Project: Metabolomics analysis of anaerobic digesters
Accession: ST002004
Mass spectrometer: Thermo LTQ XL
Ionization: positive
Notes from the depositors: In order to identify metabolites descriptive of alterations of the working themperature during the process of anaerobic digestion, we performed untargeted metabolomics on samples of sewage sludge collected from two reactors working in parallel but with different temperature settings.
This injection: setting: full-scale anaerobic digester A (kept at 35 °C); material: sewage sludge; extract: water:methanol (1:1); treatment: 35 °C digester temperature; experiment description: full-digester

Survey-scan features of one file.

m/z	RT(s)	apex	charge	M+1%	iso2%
216.159	390	9.2e3	-	-	-
79.989	391	2.2e5	-	-	-
493.304	392	1.0e4	-	-	-
300.289	393	2.0e5	1	18	-
274.250	393	2.1e4	-	-	-
274.338	393	1.5e4	-	-	-
558.403	393	9.9e3	-	-	-
274.211	393	8.2e3	-	-	-
64.015	394	1.9e5	-	-	-
358.342	394	6.9e4	1	19	-
274.254	394	2.5e4	-	-	-
274.142	394	1.9e4	-	-	-
274.208	394	1.7e4	-	-	-
388.254	394	1.1e4	-	-	-
223.074	394	8.8e3	-	-	-
274.292	395	2.2e4	-	-	-
124.087	395	1.6e4	-	-	-
513.229	395	1.5e4	-	-	-
274.288	396	5.2e4	-	-	-
274.259	396	4.9e4	-	-	-
274.405	396	2.2e4	-	-	-
212.118	396	1.9e4	-	-	-
274.294	396	1.8e4	-	-	-
276.277	396	1.7e4	-	-	-
274.303	396	1.2e4	-	-	-
286.273	396	9.1e4	1	18	-
274.264	396	8.8e4	-	-	-
275.270	397	3.1e4	-	-	-
124.094	397	9.3e3	-	-	-
272.258	398	1.4e5	1	18	12
112.050	398	1.1e4	-	-	-
702.013	398	1.0e4	-	-	-
368.425	399	5.1e4	1	34	-
275.283	399	2.7e4	-	-	-
342.373	399	1.6e4	-	-	-
112.888	399	1.3e4	-	-	-
435.250	399	1.1e4	-	-	-
146.094	399	9.8e3	-	-	-
151.096	399	9.1e3	-	-	-
520.331	400	8.5e4	1	26	-
318.279	400	2.0e4	-	-	-
306.081	400	9.4e3	-	-	-
411.321	400	9.3e3	-	-	-
284.098	401	8.2e4	1	13	-
330.311	401	4.5e4	1	26	-
541.261	401	3.0e4	1	30	-
104.992	401	1.1e4	-	-	-
730.533	401	9.3e3	-	-	-
251.069	401	8.6e3	-	-	-
60.044	402	3.3e5	-	-	-
258.242	402	3.2e5	1	10	-
274.281	402	1.0e5	-	-	-
316.295	402	2.9e4	-	-	-
243.287	402	2.6e4	-	-	-
614.447	402	2.3e4	1	32	-
585.927	402	2.0e4	2	43	-
525.287	402	1.2e4	-	-	-
365.178	402	8.9e3	-	-	-
643.467	403	2.0e4	-	-	-
286.118	403	1.5e4	-	-	-
523.302	403	9.2e3	-	-	-
111.066	404	1.6e4	-	-	-
310.347	404	8.5e3	-	-	-
614.948	404	2.0e4	-	-	-
274.299	404	1.3e4	-	-	-
672.992	404	9.3e3	-	-	-
79.989	405	2.7e5	-	-	-
242.284	405	1.5e5	-	-	-
556.404	405	3.9e4	2	60	-
246.242	406	6.1e4	1	16	-
585.425	406	3.3e4	-	-	-
284.331	406	3.2e4	1	21	-
527.885	406	2.3e4	-	-	-
322.054	406	1.9e4	-	-	-
498.864	406	1.5e4	-	-	-
643.970	406	1.3e4	-	-	-
463.302	406	1.1e4	-	-	-
312.362	406	8.3e3	-	-	-
165.109	407	4.6e4	-	-	-
672.489	407	1.2e4	-	-	-
509.329	407	1.1e4	-	-	-
590.425	407	8.6e3	-	-	-
275.272	408	1.5e4	-	-	-
527.383	409	4.2e4	1	15	-
518.315	409	2.3e4	-	-	-
274.290	409	1.3e4	-	-	-
83.060	409	9.7e3	-	-	-
378.321	409	8.2e3	-	-	-
330.336	410	4.2e4	-	-	-
362.326	410	2.8e4	-	-	-
498.363	410	2.7e4	-	-	-
358.367	410	2.4e4	-	-	-
164.107	410	1.9e4	-	-	-
256.299	410	9.4e3	-	-	-
260.222	410	8.0e3	-	-	-
320.294	413	2.8e4	1	32	-
325.227	413	1.4e4	-	-	-
520.375	413	1.1e4	-	-	-
363.329	413	8.2e3	-	-	-
244.263	413	3.3e5	1	8	-
302.305	414	5.4e4	-	-	-
214.253	414	4.5e4	-	-	-
356.352	414	2.2e4	-	-	-
507.328	414	8.0e3	-	-	-
79.989	415	2.9e5	-	-	-
228.268	415	5.9e4	-	-	-
585.287	415	3.2e4	1	33	-
96.921	415	1.4e4	-	-	-
314.268	415	1.2e4	-	-	-
331.340	415	1.0e4	-	-	-
688.482	415	9.4e3	-	-	-
113.071	415	7.9e3	-	-	-
64.015	416	2.0e5	-	-	-
564.357	416	8.6e4	1	23	-
536.326	416	2.9e4	-	-	-
557.255	416	1.5e4	-	-	-
569.313	416	1.3e4	-	-	-
81.987	416	1.3e4	-	-	-
539.244	416	1.3e4	-	-	-
164.117	416	1.0e4	-	-	-
164.103	416	1.0e4	-	-	-
415.324	416	8.3e3	-	-	-
429.318	417	6.0e4	1	22	-
372.347	417	4.5e4	1	26	-
393.247	417	4.4e4	1	17	-
371.265	417	4.2e4	1	18	-
409.221	417	2.1e4	-	-	-
102.074	417	1.2e4	-	-	-
117.113	417	9.0e3	-	-	-
218.211	418	4.1e4	1	20	-
370.331	418	2.0e4	-	-	-
577.355	418	9.7e3	-	-	-
344.166	418	8.0e3	-	-	-
278.211	419	3.6e4	-	-	-
630.442	419	1.6e4	-	-	-
325.073	419	9.8e3	-	-	-
200.237	420	1.6e5	1	16	-
246.206	420	1.4e5	1	18	-
118.086	420	5.8e4	-	-	-
176.139	420	2.3e4	-	-	-
244.227	420	2.3e4	-	-	-
588.408	420	1.5e4	-	-	-
262.201	420	1.5e4	-	-	-
170.128	420	1.1e4	-	-	-
263.154	420	8.3e3	-	-	-
153.090	420	8.2e3	-	-	-
572.399	421	1.6e4	-	-	-
438.378	421	1.4e4	-	-	-
286.310	421	9.9e3	-	-	-
260.258	421	8.9e3	-	-	-
101.072	421	7.9e3	-	-	-
186.221	422	4.3e4	-	-	-
114.091	422	1.6e4	-	-	-
624.479	422	8.2e3	-	-	-
60.044	422	3.7e5	-	-	-
79.989	422	2.6e5	-	-	-
123.091	422	2.0e5	-	-	-
258.279	422	3.1e4	-	-	-
120.966	422	1.4e4	-	-	-
646.456	422	8.6e3	-	-	-
164.105	423	1.5e4	-	-	-
146.093	423	1.2e4	-	-	-
303.308	423	1.2e4	-	-	-
288.253	424	8.8e4	-	-	-
124.086	424	1.1e4	-	-	-
79.989	425	3.1e5	-	-	-
165.109	425	6.7e4	-	-	-
562.342	425	2.7e4	-	-	-
334.295	425	2.2e4	-	-	-
514.357	425	1.5e4	-	-	-
461.271	425	1.3e4	-	-	-
302.268	425	1.2e4	-	-	-
105.042	425	1.0e4	-	-	-
526.430	425	9.2e3	-	-	-
230.253	426	2.1e4	-	-	-
199.180	427	9.8e3	-	-	-
580.352	428	2.4e4	-	-	-
360.235	428	1.8e4	-	-	-
289.256	429	1.9e4	-	-	-
456.316	429	1.5e4	-	-	-
288.117	429	1.2e4	-	-	-
194.153	429	9.0e3	-	-	-
601.282	430	1.4e4	-	-	-
101.072	430	1.3e4	-	-	-
613.340	430	1.2e4	-	-	-
263.149	430	9.1e3	-	-	-
79.989	430	3.0e5	-	-	-
321.152	430	3.3e4	-	-	-
629.313	430	3.2e4	1	37	-
289.284	430	1.5e4	-	-	-
337.125	431	2.3e4	-	-	-
202.216	431	1.6e4	-	-	-
112.896	431	1.3e4	-	-	-
64.015	432	2.5e5	-	-	-
286.273	432	2.5e5	1	15	-
608.384	432	6.5e4	1	37	-
334.274	432	1.4e4	-	-	-
232.190	432	9.1e3	-	-	-
165.109	433	7.7e4	-	-	-
403.230	433	2.8e4	-	-	-
131.162	433	2.4e4	-	-	-
114.091	433	1.5e4	-	-	-
164.106	434	2.3e4	-	-	-
81.987	434	1.5e4	-	-	-
340.238	434	1.1e4	-	-	-
120.966	435	1.2e4	-	-	-
130.159	436	2.3e5	-	-	-
274.237	437	1.6e4	-	-	-
81.044	437	1.0e4	-	-	-
64.015	438	2.4e5	-	-	-
165.109	438	6.3e4	-	-	-
102.074	438	2.6e4	-	-	-
260.221	438	1.4e4	-	-	-
325.072	438	9.8e3	-	-	-
345.188	439	3.9e4	-	-	-
606.368	439	1.7e4	-	-	-
316.196	439	1.7e4	-	-	-
279.170	439	3.3e4	-	-	-
299.189	439	1.5e4	-	-	-
361.162	439	8.8e3	-	-	-
717.467	442	2.9e5	-	-	-
319.115	442	1.5e5	1	11	-
298.186	442	1.1e5	-	-	-
652.410	442	7.2e4	1	27	-
624.379	442	3.0e4	-	-	-
303.141	442	2.8e4	-	-	-
359.239	442	2.4e4	-	-	-
359.243	442	2.1e4	-	-	-
567.327	442	1.8e4	-	-	-
79.989	443	3.1e5	-	-	-
753.434	443	2.9e4	1	46	39
379.249	443	1.1e4	-	-	-
105.042	443	1.0e4	-	-	-
719.462	444	1.5e4	-	-	-
698.483	444	1.5e4	-	-	-
701.516	444	1.1e4	-	-	-
718.470	445	9.9e4	1	15	-
340.259	445	5.7e4	2	43	-
673.340	445	4.2e4	1	29	-
250.180	445	3.9e4	-	-	-
399.357	445	1.8e4	-	-	-
389.213	445	1.6e4	2	43	-
228.232	445	1.6e4	-	-	-
104.992	445	1.4e4	-	-	-
358.270	445	1.1e4	-	-	-
258.242	445	1.0e4	-	-	-
66.149	445	1.0e4	-	-	-
165.109	446	5.1e4	-	-	-
361.229	446	2.9e4	-	-	-
244.227	446	1.8e4	-	-	-
737.564	446	1.2e5	1	43	12
645.308	446	1.4e4	-	-	-
265.164	446	9.7e3	-	-	-
287.146	447	1.9e4	-	-	-
264.195	447	1.7e4	-	-	-
287.116	448	9.3e4	-	-	-
114.091	448	1.9e4	-	-	-
262.201	448	1.4e4	-	-	-
197.164	448	1.3e4	-	-	-
627.298	448	1.3e4	-	-	-
260.221	448	1.1e4	-	-	-
625.382	448	8.8e3	-	-	-
130.158	449	8.6e4	-	-	-
325.073	449	1.3e4	-	-	-
482.404	449	1.2e4	-	-	-
326.067	449	1.1e4	-	-	-
64.015	450	2.7e5	-	-	-
523.302	450	1.1e4	-	-	-
199.180	450	1.1e4	-	-	-
378.321	450	9.9e3	-	-	-
178.125	450	9.6e3	-	-	-
123.091	451	3.4e5	-	-	-
104.992	451	1.7e4	-	-	-
438.378	451	1.2e4	-	-	-
359.222	451	9.8e3	-	-	-
79.989	452	3.5e5	-	-	-
358.368	452	1.0e4	-	-	-
165.109	453	8.2e4	-	-	-
717.366	454	2.3e4	-	-	-
286.119	454	2.3e4	-	-	-
118.086	454	1.9e4	-	-	-
668.404	454	1.6e4	-	-	-
389.214	454	9.5e3	-	-	-
288.117	454	9.3e3	-	-	-
331.172	454	2.0e4	-	-	-
357.235	454	1.3e4	-	-	-
155.154	455	2.7e4	-	-	-
289.096	455	1.1e4	-	-	-
694.422	455	8.9e3	-	-	-
60.044	456	3.5e5	-	-	-
696.437	456	4.9e4	1	25	-
105.042	456	1.9e4	-	-	-
122.096	456	1.7e4	-	-	-
306.263	456	1.6e4	-	-	-
459.350	456	1.2e4	-	-	-
194.601	456	1.1e4	-	-	-
718.372	456	7.9e3	-	-	-
112.895	457	1.7e4	-	-	-
668.406	458	2.0e4	-	-	-
380.254	458	1.7e4	-	-	-
411.321	458	1.1e4	-	-	-
650.395	458	1.0e4	-	-	-
381.726	458	9.9e3	-	-	-
435.250	459	1.6e4	-	-	-
337.212	459	1.5e4	-	-	-
146.094	459	1.2e4	-	-	-
122.096	459	1.1e4	-	-	-
689.335	459	1.0e4	-	-	-
165.109	460	9.7e4	1	7	-
161.107	460	2.3e4	-	-	-
246.242	460	1.6e4	-	-	-
741.467	460	1.0e4	-	-	-
400.177	461	1.6e4	-	-	-
111.091	461	1.5e4	-	-	-
281.116	461	8.8e3	-	-	-
64.015	462	2.9e5	-	-	-
370.179	462	2.6e4	-	-	-
81.987	462	1.9e4	-	-	-
717.489	462	1.3e4	-	-	-
74.096	463	7.4e4	-	-	-
740.464	463	2.8e4	-	-	-
114.091	463	1.9e4	-	-	-
285.289	463	1.1e4	-	-	-
79.029	463	8.7e3	-	-	-
60.044	463	3.6e5	-	-	-
164.116	463	1.6e4	-	-	-
164.117	463	1.5e4	-	-	-
384.358	463	1.1e4	-	-	-
145.096	463	9.4e3	-	-	-
344.254	464	1.7e4	-	-	-
247.144	464	1.5e4	-	-	-
325.072	464	1.2e4	-	-	-
370.735	465	1.7e4	-	-	-
268.103	465	1.6e4	-	-	-
391.284	465	8.3e3	-	-	-
287.116	466	8.8e4	-	-	-
379.248	466	5.6e4	2	45	-
247.209	466	2.0e4	-	-	-
81.987	466	1.5e4	-	-	-
390.215	466	1.4e4	-	-	-
164.102	466	1.3e4	-	-	-
104.107	466	8.4e3	-	-	-
101.073	467	1.3e4	-	-	-
761.393	468	1.3e4	-	-	-
232.190	468	1.0e4	-	-	-
356.352	468	9.5e3	-	-	-
389.713	469	2.9e4	-	-	-
392.191	469	9.6e3	-	-	-
358.368	471	9.3e3	-	-	-
287.116	471	8.5e4	-	-	-
411.726	472	4.4e4	2	52	-
192.141	472	3.9e4	-	-	-
286.108	472	1.6e4	-	-	-
95.060	472	9.5e3	-	-	-
387.748	472	9.3e3	-	-	-
155.087	472	8.8e3	-	-	-
401.262	473	1.0e5	2	34	-
81.988	473	1.7e4	-	-	-
403.739	473	1.5e4	-	-	-
733.363	473	9.5e3	-	-	-
275.277	473	8.7e3	-	-	-
422.191	474	1.5e4	-	-	-
325.072	474	1.2e4	-	-	-
64.015	475	2.9e5	-	-	-
165.109	475	1.3e5	-	-	-
180.138	475	2.1e4	-	-	-
784.491	475	1.9e4	1	36	-
178.122	475	1.8e4	-	-	-
267.170	476	1.9e4	-	-	-
392.748	476	1.5e4	-	-	-
330.336	476	1.2e4	-	-	-
712.433	476	1.2e4	-	-	-
81.987	478	2.0e4	-	-	-
756.459	479	1.2e4	-	-	-
111.091	479	9.3e3	-	-	-
304.248	479	8.6e3	-	-	-
387.246	480	1.6e4	-	-	-
472.818	480	1.6e4	2	56	-
263.142	480	1.4e4	-	-	-
475.324	480	1.3e4	-	-	-
245.186	480	1.2e5	-	-	-
433.739	480	3.3e4	2	47	-
253.085	480	1.6e4	-	-	-
95.060	480	1.3e4	-	-	-
430.188	480	8.0e3	-	-	-
453.343	481	6.9e4	2	54	-
268.097	481	2.8e4	-	-	-
500.380	481	2.2e4	-	-	-
138.091	481	2.1e4	-	-	-
397.710	481	1.3e4	-	-	-
97.076	481	1.1e4	-	-	-
199.180	481	8.2e3	-	-	-
423.274	482	1.0e5	2	38	-
117.113	482	4.0e4	-	-	-
472.316	482	3.0e4	1	30	-
146.094	482	1.7e4	-	-	-
112.895	482	1.5e4	-	-	-
334.274	482	1.0e4	-	-	-
398.002	482	1.0e4	-	-	-
414.761	483	1.4e4	-	-	-
